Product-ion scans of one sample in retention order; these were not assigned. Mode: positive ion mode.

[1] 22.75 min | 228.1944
67.0512, 15
81.0715, 22
85.0613, 100
97.1018, 33
133.1005, 100

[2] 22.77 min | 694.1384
256.0039, 6
430.0439, 13
506.0510, 77
600.0919, 54
694.1441, 100

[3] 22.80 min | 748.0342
215.9516, 41
248.9107, 45
348.9740, 63
451.9371, 27
467.2288, 34
564.9382, 29
655.9802, 38
685.4363, 50
693.9844, 83
748.0335, 100

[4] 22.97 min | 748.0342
162.9617, 11
164.9538, 20
320.9281, 48
327.9759, 20
551.9788, 15
581.9572, 15
645.3284, 22
675.9683, 29
693.9829, 100
748.0291, 29

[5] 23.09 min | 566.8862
64.9768, 73
65.0221, 6
89.0568, 84
89.1191, 7
158.9667, 100
164.9180, 22
197.0849, 64
197.1677, 4
408.8486, 11
527.2054, 4

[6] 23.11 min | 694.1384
199.9639, 10
327.3363, 3
506.0602, 100
506.1891, 3
600.1033, 31
601.0922, 7
694.1352, 37

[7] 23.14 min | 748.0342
93.0121, 33
175.9825, 6
215.9684, 23
294.9184, 5
615.1910, 4
675.9398, 7
693.9819, 100

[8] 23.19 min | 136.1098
95.0557, 11
95.1305, 1
136.1097, 100

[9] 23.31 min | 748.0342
297.9307, 30
349.9760, 8
460.0169, 22
523.9388, 5
543.9443, 6
675.9879, 73
676.1455, 5
693.9882, 100
712.4230, 25
713.4236, 4

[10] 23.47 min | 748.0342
106.9620, 51
161.0361, 22
319.9201, 18
338.9124, 13
469.9632, 17
561.9431, 15
581.9782, 16
675.9606, 19
693.9844, 100
701.4642, 31

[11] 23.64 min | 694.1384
214.0351, 16
319.9768, 16
412.9906, 8
506.0452, 67
507.0613, 7
586.4578, 6
600.1038, 100
694.1406, 67

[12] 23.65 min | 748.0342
228.9023, 8
281.0309, 17
297.9255, 19
659.3340, 25
675.9642, 31
693.9844, 100
729.4367, 3
748.0349, 72

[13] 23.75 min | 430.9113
53.8588, 4
64.9732, 20
122.7734, 6
158.9677, 100

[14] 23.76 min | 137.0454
96.0769, 11
110.0331, 31
137.0478, 100

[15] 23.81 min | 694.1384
77.0333, 28
293.0229, 28
371.2074, 7
412.0206, 9
506.0757, 54
507.0577, 3
525.0619, 7
600.0933, 100
694.1380, 59

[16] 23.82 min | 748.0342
75.0027, 26
80.9429, 29
175.9836, 37
541.9626, 8
555.3096, 46
618.3206, 15
675.9616, 31
694.0021, 100
694.6752, 6
748.0421, 48

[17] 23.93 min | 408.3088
89.0589, 54
94.0253, 100
133.0762, 83
150.0825, 45
250.1812, 36
300.0301, 21
365.8483, 9

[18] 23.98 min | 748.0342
245.9369, 29
319.9446, 18
348.9691, 7
521.9676, 26
541.9304, 10
635.9543, 7
655.9687, 26
675.9728, 27
693.9898, 100
748.0235, 23

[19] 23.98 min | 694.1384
335.9699, 28
412.0137, 37
413.0123, 17
430.0199, 14
506.0468, 25
559.7159, 4
600.1086, 100
600.2640, 4
601.0905, 14
694.1474, 61

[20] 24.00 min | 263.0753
63.1527, 7
143.0318, 100

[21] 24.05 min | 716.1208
133.0880, 100
292.2957, 10
292.3420, 4

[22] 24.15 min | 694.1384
357.1583, 18
412.0114, 10
506.0534, 63
507.0515, 8
600.0947, 100
694.1393, 66

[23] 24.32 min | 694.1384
258.2081, 6
383.1283, 29
412.9818, 25
506.0552, 51
524.0632, 37
600.0862, 100
601.0906, 16
694.1356, 97

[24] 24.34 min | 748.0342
175.9933, 16
196.0916, 27
292.9658, 19
543.9467, 5
655.9772, 10
675.9783, 86
693.9810, 100

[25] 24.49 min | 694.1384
139.0528, 12
336.9516, 21
354.2676, 3
369.0418, 8
412.0059, 7
430.0009, 4
506.0582, 47
600.0970, 100
600.3141, 4
694.1334, 11

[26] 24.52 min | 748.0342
305.9729, 23
430.0242, 11
449.9524, 12
461.9969, 22
561.9623, 38
635.9175, 23
675.9991, 42
677.4181, 32
693.9708, 100
694.9927, 97

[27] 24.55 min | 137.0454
67.0535, 21
110.0326, 26
110.0805, 5
112.0655, 6
137.0426, 100

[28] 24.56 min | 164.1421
98.4719, 3
148.1055, 12
164.1409, 100

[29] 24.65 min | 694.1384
336.9587, 14
506.0516, 21
524.0527, 4
600.1053, 100
604.3979, 12

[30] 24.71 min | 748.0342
92.0279, 39
246.9139, 42
461.9477, 25
563.9683, 5
581.9714, 39
675.9670, 29
693.9912, 100
719.4384, 11

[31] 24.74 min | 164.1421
64.2652, 21
164.1419, 100

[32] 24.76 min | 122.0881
67.0276, 4
68.0332, 7
95.0394, 2
122.0892, 100

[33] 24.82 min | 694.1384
182.9888, 28
199.9611, 16
214.0464, 5
430.0234, 4
430.9879, 7
506.0399, 27
507.0577, 40
600.0938, 100
694.1450, 43

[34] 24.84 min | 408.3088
81.0120, 22
94.0266, 100
266.1725, 40

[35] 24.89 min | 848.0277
51.0710, 4
83.0845, 27
157.9981, 41
328.9553, 9
543.9174, 51
675.9644, 7
801.9367, 4
808.0309, 100
848.0201, 11

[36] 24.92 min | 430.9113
64.9771, 41
150.2250, 10
158.9616, 100
296.8899, 4

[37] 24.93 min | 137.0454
96.0819, 100
137.0463, 73

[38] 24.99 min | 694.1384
57.0681, 10
213.0217, 26
286.0580, 9
412.0106, 15
417.3742, 4
430.0279, 30
506.0538, 81
600.0942, 100
601.0771, 11
694.1429, 85

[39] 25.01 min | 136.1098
92.0178, 11
92.0877, 1
136.1106, 100

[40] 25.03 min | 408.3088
81.0189, 100
206.1466, 16

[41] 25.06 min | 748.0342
87.0426, 40
523.9621, 81
541.9318, 19
563.9313, 14
617.1291, 16
675.9715, 46
676.0285, 39
693.9843, 100
729.3813, 18
748.0295, 71

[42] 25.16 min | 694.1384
57.0691, 22
506.0483, 30
600.1012, 100
694.1295, 57

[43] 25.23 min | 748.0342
248.9128, 20
339.9405, 14
381.3333, 3
449.9476, 7
583.9604, 15
636.9636, 19
655.9650, 13
675.9761, 18
693.9847, 100

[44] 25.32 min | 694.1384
411.9936, 10
506.0463, 18
600.0974, 100

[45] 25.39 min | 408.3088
81.0181, 100
108.0400, 53
150.0853, 4
178.1243, 38
194.0902, 3
250.1701, 58
266.1696, 6

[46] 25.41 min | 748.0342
107.9820, 67
175.9810, 27
346.7050, 5
480.0071, 72
543.9577, 30
561.9748, 73
675.9564, 50
687.4596, 21
693.9787, 100

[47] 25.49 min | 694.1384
386.7155, 6
412.0102, 15
441.2654, 14
506.0578, 100
507.0439, 13
507.1064, 5
600.0943, 49
601.0770, 11
694.1295, 42

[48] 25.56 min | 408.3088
81.0152, 100
95.0266, 11
136.0659, 10

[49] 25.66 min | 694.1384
184.0280, 4
351.0284, 3
506.0521, 58
561.8503, 4
600.1077, 100
694.1342, 53

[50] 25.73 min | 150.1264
88.0761, 13
135.0993, 17
150.1275, 100

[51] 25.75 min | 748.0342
149.9377, 8
160.0232, 23
247.1930, 18
269.9302, 8
561.9462, 25
562.0103, 12
581.9591, 7
675.9622, 67
693.9915, 100
730.4460, 21

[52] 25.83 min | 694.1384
215.0309, 16
506.0530, 53
600.1021, 100
602.4500, 5
694.1312, 58

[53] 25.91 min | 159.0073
64.9766, 100
136.9294, 3

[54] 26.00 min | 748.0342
55.0520, 10
133.0847, 4
317.9319, 14
441.9760, 3
543.9513, 19
564.9151, 10
675.9672, 12
693.9865, 100
729.4411, 4
748.0327, 17

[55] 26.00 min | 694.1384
338.9818, 6
506.0478, 100
600.1039, 48
694.1449, 28

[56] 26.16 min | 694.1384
506.0560, 60
600.0942, 100
601.0896, 14
694.1320, 33

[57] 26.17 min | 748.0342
90.9946, 77
147.9514, 31
258.1896, 27
319.9281, 77
389.9567, 83
424.4625, 15
523.9543, 100
543.9481, 72
675.9919, 39
693.9818, 77

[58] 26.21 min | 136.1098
75.5631, 3
94.0398, 18
136.1114, 100

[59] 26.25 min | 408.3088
81.0187, 100
81.0719, 7
136.0724, 58
177.1104, 3
206.1479, 17

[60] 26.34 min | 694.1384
411.9797, 9
488.0328, 33
506.0527, 89
599.1774, 4
600.1027, 100

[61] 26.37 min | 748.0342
96.9176, 17
221.9427, 18
225.9329, 55
248.9044, 27
504.0151, 17
543.9869, 25
616.0214, 13
655.9561, 16
675.9752, 74
693.9864, 100

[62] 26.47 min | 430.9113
64.9816, 100
158.9629, 92

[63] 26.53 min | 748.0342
226.9108, 26
353.9602, 18
543.9463, 17
563.9584, 29
635.9408, 12
655.9475, 11
673.9862, 12
675.9645, 30
693.9756, 30
748.0418, 100

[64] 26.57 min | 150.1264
79.0521, 10
132.0940, 13
150.1258, 100

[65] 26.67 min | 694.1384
370.3601, 29
506.0533, 83
523.4925, 17
600.0894, 100

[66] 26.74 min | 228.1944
55.0555, 100
83.0790, 43
119.0816, 11
126.0686, 14

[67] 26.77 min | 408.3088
81.0181, 100
94.0229, 48
178.1122, 4

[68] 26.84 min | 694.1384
256.2085, 20
319.9850, 17
320.9726, 20
506.0557, 34
600.1027, 100
601.8637, 4
675.9352, 3
694.1302, 31

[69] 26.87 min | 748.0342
152.9952, 20
258.9680, 18
411.9194, 13
413.2093, 6
439.9815, 12
469.9745, 9
536.2892, 4
675.9664, 12
693.9921, 100
748.0355, 33

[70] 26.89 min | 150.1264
91.0525, 11
121.0878, 45
132.1000, 23
132.1675, 2
135.0995, 4
150.1267, 100

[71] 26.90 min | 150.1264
132.0985, 20
135.1066, 26
135.1814, 2
150.1256, 100

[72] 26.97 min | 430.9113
64.9785, 100
158.9564, 12
205.7028, 4
233.7364, 13

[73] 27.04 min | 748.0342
225.9256, 28
237.9478, 23
276.9823, 100
297.9287, 20
318.9127, 26
327.9790, 60
367.9843, 76
633.9716, 30
675.9768, 44
693.9776, 62

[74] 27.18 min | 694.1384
214.0386, 4
319.9804, 15
394.9830, 13
506.0622, 82
600.1055, 100
694.1365, 85

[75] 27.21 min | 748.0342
387.9875, 17
469.9539, 13
472.9365, 7
675.9613, 5
693.9850, 100
694.9888, 15

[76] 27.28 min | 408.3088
81.0152, 68
89.0577, 74
248.1694, 100
248.2777, 5

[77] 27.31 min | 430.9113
138.0655, 26
146.1009, 26
146.1464, 4
158.9663, 100
159.0646, 4
311.2888, 22

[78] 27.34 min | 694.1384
153.0857, 3
272.0611, 8
506.0598, 100
524.0515, 10
600.0992, 73
600.2767, 14
694.1353, 21

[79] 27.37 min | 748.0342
175.9850, 100
319.9032, 23
325.0363, 27
357.9584, 44
358.0360, 5
563.9593, 9
635.9359, 21
693.9822, 55
729.4243, 27
748.0372, 26

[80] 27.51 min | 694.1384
77.0367, 19
147.1051, 6
319.9988, 22
367.0343, 4
426.2552, 59
426.4572, 3
506.0500, 22
600.1000, 100
694.1376, 33

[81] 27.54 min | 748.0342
217.1551, 13
450.0088, 9
459.9937, 20
500.0026, 9
561.9614, 29
563.9557, 4
675.9583, 33
693.9893, 100
694.9921, 6
741.5827, 14

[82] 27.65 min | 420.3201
71.0831, 64
80.3442, 9
149.0163, 100
171.1366, 34

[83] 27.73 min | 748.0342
92.0267, 13
235.9730, 9
236.9523, 14
381.9704, 18
430.9246, 30
541.9274, 12
563.9583, 8
676.9950, 16
693.9984, 100

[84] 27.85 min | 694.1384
413.0018, 8
506.0529, 86
600.0955, 100
601.0879, 14
603.6215, 3
694.1479, 56

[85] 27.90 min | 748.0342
165.9344, 10
317.9269, 13
429.9935, 14
469.9655, 9
563.9424, 9
581.9614, 11
693.9865, 100
729.4274, 6
730.4392, 6
748.0276, 61

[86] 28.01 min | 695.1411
77.0421, 26
112.8903, 51
261.0937, 17
413.0105, 29
506.0470, 59
507.0492, 52
508.0632, 20
600.0785, 24
601.0939, 100
695.1500, 53

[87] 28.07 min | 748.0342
55.0516, 65
162.9624, 49
222.0895, 10
479.9962, 12
541.9432, 30
543.9691, 8
616.0024, 19
655.8990, 44
675.9609, 20
693.9840, 100

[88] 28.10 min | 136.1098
81.0546, 7
119.0298, 2
136.1106, 100

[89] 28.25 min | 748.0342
503.6127, 8
552.0069, 10
635.9446, 13
675.9521, 14
693.9891, 100
694.9825, 12
695.0622, 5
748.0295, 14

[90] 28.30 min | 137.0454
119.0310, 13
122.0826, 10
137.0480, 100

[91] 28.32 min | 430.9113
64.9785, 100
89.4000, 20
135.4824, 4

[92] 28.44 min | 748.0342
55.0529, 100
287.9994, 7
308.9627, 7
616.0251, 9
675.9545, 15
676.9402, 8
693.9874, 84
748.0251, 18

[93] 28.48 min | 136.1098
67.0268, 14
121.0744, 7
121.1239, 1
136.1095, 100

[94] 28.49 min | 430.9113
64.9765, 100
158.9622, 64
159.9214, 22

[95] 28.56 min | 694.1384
349.0417, 12
506.0548, 11
507.0464, 11
600.0925, 100
694.1346, 15

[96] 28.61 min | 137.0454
96.0759, 15
137.0459, 100

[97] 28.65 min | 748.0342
85.1002, 33
164.9608, 100
227.9640, 24
235.9600, 12
516.2994, 57
561.9750, 14
655.9579, 21
675.9797, 55
693.9957, 90
748.0285, 47

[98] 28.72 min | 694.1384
506.0498, 36
507.0970, 5
600.0863, 100
601.1033, 9
694.1376, 84

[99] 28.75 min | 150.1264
132.1019, 13
135.1048, 10
150.1274, 100

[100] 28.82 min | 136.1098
65.2872, 5
67.0566, 14
136.1082, 100

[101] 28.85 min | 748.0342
221.9410, 9
245.9386, 18
247.9223, 31
319.9215, 12
561.9895, 19
675.9761, 51
693.9826, 100
694.9973, 25

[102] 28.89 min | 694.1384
164.1439, 2
214.0341, 16
412.9821, 3
479.0399, 14
506.0468, 24
600.0864, 15
694.1326, 100

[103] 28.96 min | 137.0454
120.0752, 3
135.0992, 2
137.0475, 100

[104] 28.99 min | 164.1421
149.1270, 33
164.1405, 100

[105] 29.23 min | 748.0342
226.9873, 11
236.9472, 21
241.9493, 11
320.8987, 12
499.2496, 42
543.9355, 16
635.9494, 25
675.9736, 16
693.9846, 100
748.0267, 59

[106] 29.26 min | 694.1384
280.2654, 4
430.0131, 8
506.0541, 87
524.0286, 7
600.0916, 100

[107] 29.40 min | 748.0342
225.9244, 32
236.9627, 89
237.0479, 12
283.9424, 7
317.9201, 13
367.9996, 8
469.9391, 35
497.2887, 41
615.3445, 25
693.9935, 100

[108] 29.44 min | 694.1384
442.2938, 21
506.0631, 40
524.0862, 12
600.0988, 100
600.5950, 5

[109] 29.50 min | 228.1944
67.0508, 28
69.0651, 10
95.0848, 100
127.0708, 6
133.0972, 16
154.0724, 3

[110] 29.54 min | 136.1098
67.0517, 13
121.0863, 15
136.1111, 100

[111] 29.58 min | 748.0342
317.9252, 27
429.9386, 18
523.9688, 10
561.3342, 15
675.9714, 8
687.3808, 10
693.9913, 100
748.0231, 36

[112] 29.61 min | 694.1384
215.0197, 9
429.2021, 70
506.0530, 57
580.6547, 4
600.1006, 100

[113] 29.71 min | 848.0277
137.0965, 100
301.9558, 38
655.9766, 21
675.9705, 44
677.9590, 18
715.9863, 13

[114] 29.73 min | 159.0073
64.9777, 100
65.0332, 5
65.4205, 5
79.3770, 11
103.9514, 32

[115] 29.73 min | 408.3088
94.0215, 46
123.0633, 27
143.0323, 100
171.8775, 10
250.1707, 26

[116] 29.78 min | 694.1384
257.9761, 28
258.0498, 3
414.0057, 12
430.0267, 15
506.0569, 60
600.0858, 100
694.1443, 52

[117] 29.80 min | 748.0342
165.9450, 18
258.9588, 23
265.0095, 15
357.0005, 20
429.9601, 8
563.9709, 17
675.9667, 43
676.9462, 18
693.9882, 100
748.0427, 23

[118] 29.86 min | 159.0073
64.9738, 100

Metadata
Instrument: 6530A Q-TOF LC/MS
Preparation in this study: Standards analysed by LC-MS/MS on an Agilent 6530A Q-TOF with collision energies of 10, 20 and 30 eV.
Run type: standard
Data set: Schizokinen and its analogues - MS2 - molecular networking
Tags: Schizokinen derivatives MS2
